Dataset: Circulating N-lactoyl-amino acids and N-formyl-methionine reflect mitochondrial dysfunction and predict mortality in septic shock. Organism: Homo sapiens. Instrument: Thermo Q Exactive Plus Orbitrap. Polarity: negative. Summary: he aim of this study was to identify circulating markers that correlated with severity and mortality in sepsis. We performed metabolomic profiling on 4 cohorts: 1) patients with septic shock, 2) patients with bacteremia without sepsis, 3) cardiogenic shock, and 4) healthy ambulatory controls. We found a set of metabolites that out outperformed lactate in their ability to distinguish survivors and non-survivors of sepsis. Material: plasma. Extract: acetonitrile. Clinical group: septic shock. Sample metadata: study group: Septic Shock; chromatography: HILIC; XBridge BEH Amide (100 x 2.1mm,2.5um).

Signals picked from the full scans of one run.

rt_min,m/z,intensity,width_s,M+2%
3.36,90.010,6.4e4,45,-
3.36,311.912,6.2e4,7,-
3.36,209.934,6.2e4,11,-
3.36,236.928,5.6e4,10,-
3.36,321.001,5.6e4,9,-
3.36,250.945,4.7e4,22,-
3.36,327.072,3.3e4,7,-
3.38,258.921,2.7e5,24,-
3.38,310.116,2.4e5,8,-
3.38,367.055,1.1e5,8,-
3.38,276.932,1.1e5,25,-
3.38,282.052,8.2e4,8,-
3.38,259.921,5.3e4,18,-
3.38,369.052,4.7e4,6,-
3.38,286.912,3.9e4,16,-
3.38,497.303,3.5e4,7,-
3.40,253.019,7.6e4,12,-
3.40,264.626,7.1e4,8,-
3.40,387.026,3.2e4,5,-
3.42,245.078,6.1e5,10,-
3.42,305.099,8.7e4,8,-
3.42,385.028,7.8e4,7,-
3.44,185.022,4.2e5,13,33
3.44,343.149,1.1e5,11,-
3.44,172.958,7.0e4,23,-
3.44,344.190,4.7e4,10,-
3.44,276.055,2.9e4,5,-
3.46,114.031,2.2e5,9,-
3.46,193.013,1.8e5,10,-
3.46,137.036,1.5e5,12,-
3.46,337.168,1.5e5,12,-
3.46,97.005,1.2e5,10,-
3.46,248.024,8.4e4,12,-
3.46,195.011,6.6e4,9,-
3.46,232.925,4.9e4,21,-
3.46,158.034,3.1e4,7,-
3.46,481.318,2.9e4,9,-
3.48,293.055,1.3e5,10,-
3.48,257.078,1.0e5,10,-
3.50,295.052,3.9e4,7,-
3.52,151.040,3.7e5,29,-
3.52,411.108,5.8e4,9,-
3.52,240.064,3.8e4,9,-
3.52,499.656,3.8e4,6,-
3.54,619.289,2.8e5,5,-
3.54,599.321,1.1e5,6,-
3.54,505.208,7.4e4,5,-
3.54,479.301,3.1e4,5,-
3.56,215.015,7.9e5,10,34
3.56,581.241,1.6e5,6,-
3.56,597.305,1.1e5,5,-
3.56,332.077,7.7e4,10,-
3.56,200.951,5.5e4,19,-
3.56,239.060,4.4e4,7,-
3.56,278.938,3.4e4,18,-
3.56,296.100,3.3e4,11,-
3.58,344.157,8.6e5,6,-
3.58,80.965,4.2e5,5,-
3.58,595.289,1.8e5,5,-
3.58,80.964,1.0e5,5,-
3.58,278.055,6.5e4,9,-
3.58,331.683,2.9e4,6,-
3.60,336.160,7.0e5,7,-
3.60,839.004,6.1e4,9,-
3.60,297.243,4.1e4,8,-
3.60,216.029,3.4e4,5,-
3.60,192.050,2.9e4,13,-
3.62,262.620,5.4e5,6,-
3.62,129.056,5.2e5,11,-
3.62,180.053,3.7e5,8,-
3.62,77.016,3.3e5,9,-
3.62,293.066,2.0e5,8,-
3.62,526.248,1.5e5,8,-
3.62,303.082,6.9e4,6,-
3.62,445.208,6.0e4,6,-
3.62,311.668,4.8e4,6,-
3.62,694.667,4.7e4,11,-
3.64,85.005,8.7e5,48,-
3.64,72.943,8.3e5,21,-
3.64,70.946,8.2e5,22,-
3.64,198.954,7.5e5,25,-
3.64,462.177,7.0e5,6,-
3.64,116.035,6.5e5,7,-
3.64,264.626,5.7e5,6,-
3.64,128.035,5.5e5,6,-
3.64,281.617,1.8e5,6,-
3.64,197.958,1.8e5,30,-
3.64,531.262,1.3e5,4,-
3.64,476.183,9.6e4,8,-
3.64,199.954,8.6e4,24,-
3.64,295.063,7.1e4,6,-
3.64,218.990,4.2e4,7,-
3.64,220.887,4.2e4,17,-
3.66,611.380,6.0e5,6,-
3.66,88.004,5.0e5,7,-
3.66,139.985,4.6e5,8,-
3.66,350.088,3.8e5,5,-
3.66,352.155,3.6e5,6,-
3.66,89.970,3.0e5,25,-
3.66,363.165,2.3e5,7,-
